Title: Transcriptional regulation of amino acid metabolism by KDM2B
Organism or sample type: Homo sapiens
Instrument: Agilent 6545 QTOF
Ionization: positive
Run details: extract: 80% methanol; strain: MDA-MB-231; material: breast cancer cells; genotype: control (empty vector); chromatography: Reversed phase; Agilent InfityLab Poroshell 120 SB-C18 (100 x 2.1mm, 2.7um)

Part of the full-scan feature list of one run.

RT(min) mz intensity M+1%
0.99 300.6447 2.7e6 24
1.02 214.1395 1.6e6 11
1.04 119.0190 5.1e7 13
1.04 133.0345 3.8e7 13
1.04 105.0036 2.2e7 14
1.04 147.0134 1.1e7 11
1.04 137.0293 1.1e7 13
1.04 101.0087 1.1e7 11
1.04 165.0240 7.6e6 13
1.04 151.0447 6.6e6 12
1.04 134.9963 6.1e6 -
1.04 86.9931 6.0e6 -
1.04 232.9983 5.9e6 22
1.04 123.0137 5.7e6 13
1.04 116.9860 5.4e6 -
1.04 102.9704 4.8e6 -
1.04 102.1153 4.2e6 -
1.04 142.0348 3.8e6 12
1.04 218.9829 3.8e6 24
1.04 179.0397 3.3e6 -
1.04 128.0192 3.1e6 15
1.04 247.0142 2.7e6 23
1.04 84.9602 2.2e6 -
1.04 162.9911 2.2e6 -
1.04 93.6022 2.0e6 -
1.06 154.9797 1.7e6 -
1.06 386.9243 1.5e6 -
1.07 272.9437 8.6e6 14
1.07 204.9566 8.0e6 -
1.07 168.9954 1.6e6 -
1.07 220.9339 1.6e6 -
1.08 203.2230 8.2e7 11
1.08 430.9136 2.6e7 7
1.08 498.9014 1.8e7 8
1.08 566.8865 1.7e7 10
1.08 634.8747 1.5e7 9
1.08 702.8615 1.2e7 -
1.08 770.8478 7.7e6 -
1.08 408.9180 6.2e6 21
1.08 340.9316 5.8e6 18
1.08 838.8372 5.7e6 -
1.08 476.9065 4.2e6 -
1.08 612.8796 4.2e6 -
1.08 544.8924 4.2e6 -
1.08 650.8504 1.6e6 -
1.09 226.9508 1.1e8 3
1.09 90.9771 7.0e7 1
1.09 158.9638 4.6e7 2
1.09 362.9252 3.2e7 6
1.09 294.9379 3.1e7 4
1.09 242.9248 1.0e7 3
1.09 378.8998 3.9e6 -
1.09 310.9125 3.8e6 -
1.09 446.8869 3.2e6 -
1.09 514.8752 2.0e6 -
1.09 174.9378 2.0e6 -
1.09 582.8628 1.9e6 -
1.10 146.1650 2.2e8 8
1.10 300.9047 1.4e7 -
1.10 278.9221 9.1e6 -
1.10 368.8914 8.3e6 -
1.10 112.1122 6.0e6 9
1.10 308.2174 5.2e6 16
1.10 106.9507 2.0e6 -
1.10 354.8935 1.8e6 -
1.10 248.8909 1.7e6 -
1.12 164.9300 4.8e7 -
1.12 142.9480 4.5e7 -
1.12 216.9225 3.3e7 2
1.12 129.1386 2.1e7 7
1.12 290.8752 9.0e6 -
1.12 262.9062 5.7e6 -
1.12 180.9035 5.1e6 -
1.12 276.8779 3.7e6 -
1.12 210.9350 3.6e6 -
1.12 120.9660 3.3e6 -
1.12 348.8343 3.1e6 -
1.12 292.8722 2.8e6 -
1.12 344.8658 2.6e6 -
1.12 89.1077 2.6e6 -
1.12 330.8941 2.2e6 -
1.12 402.8230 2.0e6 -
1.12 84.0813 1.8e6 -
1.12 418.8186 1.7e6 -
1.12 306.8492 1.6e6 -
1.12 244.8699 1.5e6 -
1.13 222.8880 1.0e7 -
1.13 268.8933 6.8e6 -
1.13 320.8649 2.3e6 -
1.13 466.7475 1.5e6 -
1.18 216.9223 2.7e7 2
1.18 90.9770 2.3e7 -
1.18 206.8934 2.2e7 -
1.18 208.8905 1.4e7 -
1.18 96.9221 1.4e7 -
1.18 264.8514 1.2e7 1
1.18 148.9348 8.7e6 -
1.18 324.8078 8.5e6 -
1.18 158.9636 8.4e6 -
1.18 314.7789 8.2e6 -
1.18 322.8099 6.9e6 -
1.18 382.7660 6.7e6 -
1.18 272.7939 5.0e6 -
1.18 98.9190 4.7e6 -
1.18 326.8046 4.3e6 -
1.18 270.7965 4.0e6 -
1.18 232.8963 4.0e6 -
1.18 380.7690 4.0e6 -
1.18 440.7241 3.9e6 -
1.18 384.7625 3.9e6 -
1.18 224.8644 3.3e6 -
1.18 442.7210 3.2e6 -
1.18 112.8958 3.0e6 -
1.18 150.9320 2.8e6 -
1.18 456.7185 2.4e6 -
1.18 226.9506 2.4e6 -
1.18 330.7525 2.3e6 -
1.18 500.6795 2.2e6 -
1.18 498.6821 2.2e6 -
1.18 210.8876 2.2e6 -
1.18 438.7281 2.1e6 -
1.18 396.7631 2.0e6 -
1.18 214.8353 2.0e6 -
1.18 212.8385 2.0e6 -
1.18 154.8800 1.8e6 -
1.18 296.8202 1.7e6 -
1.18 394.7914 1.6e6 -
1.18 558.6381 1.6e6 -
1.18 238.8618 1.6e6 -
1.18 454.7218 1.6e6 -
1.19 80.9484 5.1e7 -
1.19 206.0548 3.6e7 6
1.19 82.9454 2.2e7 -
1.19 256.8199 2.0e7 -
1.19 138.9061 2.0e7 -
1.19 254.8230 1.6e7 -
1.19 140.9032 1.3e7 -
1.19 198.8615 1.1e7 -
1.19 196.8646 1.1e7 -
1.19 258.8172 1.0e7 -
1.19 280.0910 8.8e6 10
1.19 280.8465 6.4e6 -
1.19 372.7373 5.9e6 -
1.19 312.7810 5.3e6 -
1.19 374.7338 5.0e6 -
1.19 282.8432 4.4e6 -
1.19 430.6951 3.8e6 -
1.19 432.6922 3.7e6 -
1.19 200.8586 3.3e6 -
1.19 338.8055 3.1e6 -
1.19 340.8017 2.9e6 -
1.19 398.7606 2.5e6 -
1.19 222.0286 2.0e6 -
1.19 388.7117 1.9e6 -
1.19 228.0367 1.8e6 -
1.19 458.7153 1.8e6 -
1.19 428.6993 1.7e6 -
1.21 219.0259 8.2e6 7
1.21 175.1184 7.6e6 6
1.21 318.8206 3.7e6 -
1.21 264.0132 3.3e6 -
1.21 260.8619 3.1e6 -
1.21 370.7395 3.1e6 -
1.21 376.7786 2.4e6 -
1.21 112.0370 2.3e6 -
1.21 488.6539 2.2e6 -
1.21 157.1697 2.1e6 -
1.21 156.0765 2.0e6 -
1.21 490.6511 1.9e6 -
1.22 184.0730 1.1e8 6
1.22 147.0762 5.8e7 -
1.22 142.9479 4.4e7 -
1.22 169.0579 2.0e7 -
1.22 191.0396 7.2e6 -
1.22 271.9638 5.7e6 7
1.22 143.9877 5.4e6 -
1.22 214.0058 4.5e6 5
1.22 164.0290 2.6e6 -
1.22 342.8469 2.0e6 -
1.22 248.9982 1.9e6 -
1.22 329.9225 1.9e6 -
1.22 318.9691 1.8e6 -
1.22 145.9849 1.8e6 -
1.23 104.1072 9.2e7 5
1.23 203.0521 5.0e7 6
1.23 258.1097 4.4e7 9
1.23 130.0498 3.2e7 -
1.23 192.0239 2.0e7 5
1.23 90.0553 8.0e6 -
1.23 333.9640 5.1e6 -
1.23 188.1753 4.8e6 10
1.23 142.0472 4.7e6 -
1.23 249.9824 4.6e6 -
1.23 320.8646 3.9e6 -
1.23 158.9217 2.6e6 -
1.23 261.0105 2.4e6 -
1.23 218.1858 2.3e6 -
1.23 391.9223 1.9e6 -
1.23 310.9981 1.7e6 -
1.23 251.9794 1.6e6 -
1.24 98.9844 8.0e7 -
1.24 162.1123 6.2e7 8
1.24 170.0421 4.9e7 5
1.24 120.9661 2.4e7 -
1.24 120.0655 1.5e7 4
1.24 262.9060 1.1e7 -
1.24 290.0005 9.0e6 5
1.24 311.9824 8.2e6 6
1.24 102.0551 6.8e6 5
1.24 240.9238 5.1e6 -
1.24 323.0108 5.0e6 6
1.24 382.8650 3.8e6 -
1.24 126.0217 2.9e6 -
1.24 431.9418 2.9e6 -
1.24 131.0102 2.9e6 -
1.24 152.0314 2.9e6 -
1.24 453.9219 2.3e6 -
1.24 304.0313 1.9e6 -
1.24 326.0131 1.9e6 -
1.24 360.8827 1.8e6 -
1.24 278.8799 1.7e6 -
1.24 140.0372 1.6e6 -
1.25 137.0707 1.5e8 8
1.25 148.0601 1.3e8 6
1.25 84.0448 6.7e6 -
1.25 409.9591 3.9e6 6
1.25 387.9768 2.4e6 -
1.25 186.0157 1.9e6 -
1.26 118.0862 1.5e7 6
1.26 198.0966 4.8e6 7
1.26 227.1242 2.6e6 -
1.27 114.0663 2.1e7 -
1.27 309.1286 3.7e6 -
1.29 132.0766 2.3e8 5
1.29 129.0657 5.3e6 -
1.29 310.1120 4.4e6 16
1.29 145.0493 2.9e6 -
1.29 263.1457 2.6e6 -
1.29 332.0945 2.2e6 11
1.31 146.1173 1.3e7 -
1.31 154.0584 2.5e6 -
1.32 116.0707 4.6e8 5
1.33 138.0523 2.4e7 6
1.33 231.1333 5.6e6 9
1.33 162.0757 3.8e6 -
1.33 160.0340 3.4e6 -
1.33 244.0784 2.5e6 9
1.34 179.0481 5.8e6 -
1.34 652.0528 4.0e6 18
1.34 630.0699 3.9e6 21
1.34 90.9770 2.7e6 -
1.34 201.0300 2.2e6 6
1.34 674.0347 2.2e6 18
1.36 551.9664 3.7e6 11
1.36 573.9474 2.0e6 11
1.36 335.0936 1.8e6 14
1.37 265.1111 2.4e7 12
1.37 529.9839 5.7e6 11
1.37 134.0267 3.2e6 -
1.37 122.0712 2.3e6 -
1.41 428.0369 3.2e7 10
1.41 450.0187 1.6e7 11
1.41 198.0884 6.0e6 -
1.41 193.0638 5.8e6 -
1.41 508.0023 5.1e6 11
1.41 472.0005 4.4e6 11
1.41 324.0580 4.1e6 -
1.41 560.0773 3.3e6 20
1.41 128.0704 3.1e6 -
1.41 194.0478 2.1e6 -
1.41 577.9654 1.9e6 13
1.41 582.0592 1.8e6 -
1.41 346.0406 1.5e6 -
1.42 118.0864 1.9e7 5
1.42 131.1177 7.4e6 -
1.42 444.0309 3.4e6 11
1.42 101.0599 3.2e6 -
1.42 278.1226 2.8e6 12
1.42 161.1282 2.8e6 -
1.42 100.0759 2.3e6 -
1.42 466.0135 2.0e6 11
1.42 228.0971 1.6e6 -
1.42 114.0913 1.5e6 -
1.42 173.0918 1.5e6 -
1.43 413.4172 1.5e7 30
1.43 606.9185 2.0e6 14
1.43 220.0246 1.6e6 -
1.43 229.1176 1.5e6 -
1.44 157.0105 3.1e7 4
1.44 178.9925 8.8e6 -
1.44 325.0423 2.4e6 11
1.44 185.1279 1.9e6 22
1.44 369.2491 1.8e6 19
1.44 347.0241 1.8e6 14
1.47 160.1328 4.1e6 -
1.47 277.1026 2.2e6 -
1.48 170.0420 7.5e6 -
1.48 167.0925 3.9e6 6
1.48 229.0246 1.8e6 -
1.48 207.0429 1.8e6 -
1.49 141.0655 3.3e6 -
1.49 106.0500 1.7e6 -
1.51 242.6415 3.8e6 24
1.51 171.1489 2.9e6 -
1.52 348.0699 1.9e7 11
1.52 370.0514 4.7e6 9
1.52 150.9685 3.4e6 -
1.52 132.9580 2.7e6 -
1.52 216.0085 1.5e6 -
1.54 162.0757 4.3e6 -
1.54 146.0921 3.5e6 -
1.55 136.0616 3.5e6 -
1.55 361.1820 1.5e6 15
1.56 184.0577 3.7e6 -
1.57 204.1228 2.7e7 11
1.57 144.0652 1.6e6 -
1.58 140.0679 9.7e6 5
1.58 338.1009 4.1e6 12
1.59 118.0862 3.0e8 5
1.59 189.0864 2.9e6 8
1.59 211.0685 2.1e6 8
1.60 664.1171 4.1e7 23
1.60 332.5614 1.1e7 24
1.60 686.0985 6.5e6 23
1.60 675.1071 2.4e6 41
1.61 184.0731 3.2e6 -
1.61 352.0542 1.9e6 -
1.63 330.0721 2.5e7 10
1.63 971.1992 2.5e6 36
1.63 346.0455 1.7e6 -
1.64 637.1568 6.8e6 24
1.66 308.0904 1.0e9 10
1.66 615.1746 8.3e7 25
1.66 922.2556 7.1e6 43
1.66 179.0480 4.0e6 -
1.66 340.0796 3.3e6 12
1.66 233.0584 2.2e6 -
1.66 306.1293 2.1e6 -
1.66 276.1178 1.8e6 14
1.66 324.0850 1.6e6 -
1.68 430.4433 3.0e6 -
1.68 669.0919 2.3e6 24
1.70 290.0802 7.9e6 11
1.70 176.0550 4.4e6 8
1.70 190.9633 2.8e6 -
1.71 280.1387 9.9e6 13
1.71 362.0091 1.8e6 -
1.73 219.0967 4.3e6 8
1.75 150.0582 1.0e8 -
1.75 133.0316 1.3e7 5
1.75 152.0537 5.3e6 -
1.75 104.0529 3.7e6 -
1.75 172.0400 2.7e6 -
1.76 102.1280 1.1e7 6
1.76 166.0530 8.9e6 5
1.79 215.0159 5.7e6 7
1.80 123.0553 4.4e7 7
1.80 210.0605 1.9e7 7
1.80 148.0424 1.1e7 5
1.81 344.0907 3.1e6 15
1.81 193.0336 1.5e6 -
1.84 470.1437 2.3e7 18
1.84 492.1247 1.7e6 19
1.89 170.0809 4.5e7 -
1.91 274.0913 2.5e6 11
1.95 174.1597 4.7e6 -
1.95 203.1020 2.5e6 10
1.96 130.0499 3.0e8 6
1.96 259.0921 5.1e7 11
1.96 152.0316 2.4e7 5
1.96 281.0739 1.3e7 10
1.96 84.0449 1.2e7 5
1.96 229.9740 4.3e6 7
1.96 147.0760 2.8e6 -
1.96 359.0160 2.8e6 14
1.97 175.1074 1.6e6 8
2.00 162.0757 2.5e6 -
2.00 139.0499 1.8e6 -
2.01 424.1021 2.5e7 15
2.05 212.0523 1.4e7 8
2.05 148.0600 3.0e6 -
2.05 289.9948 1.8e6 9
2.06 307.0823 7.1e7 26
2.06 190.0704 7.0e7 8
2.06 613.1603 2.9e7 24
2.06 401.1161 1.2e7 15
2.06 235.1283 6.5e6 10
2.06 308.0813 5.9e6 21
2.06 172.0599 5.7e6 9
2.06 228.0262 2.2e6 9
2.06 379.1341 2.2e6 -
2.06 667.0770 2.0e6 25
2.06 113.0346 1.5e6 -
2.08 334.0416 2.3e6 27
2.11 118.1226 3.2e6 -
2.12 162.0756 1.6e6 -
2.13 219.1336 9.8e6 -
2.15 322.0767 3.1e7 13
2.15 344.0574 2.8e6 13
2.16 437.1327 1.9e6 17
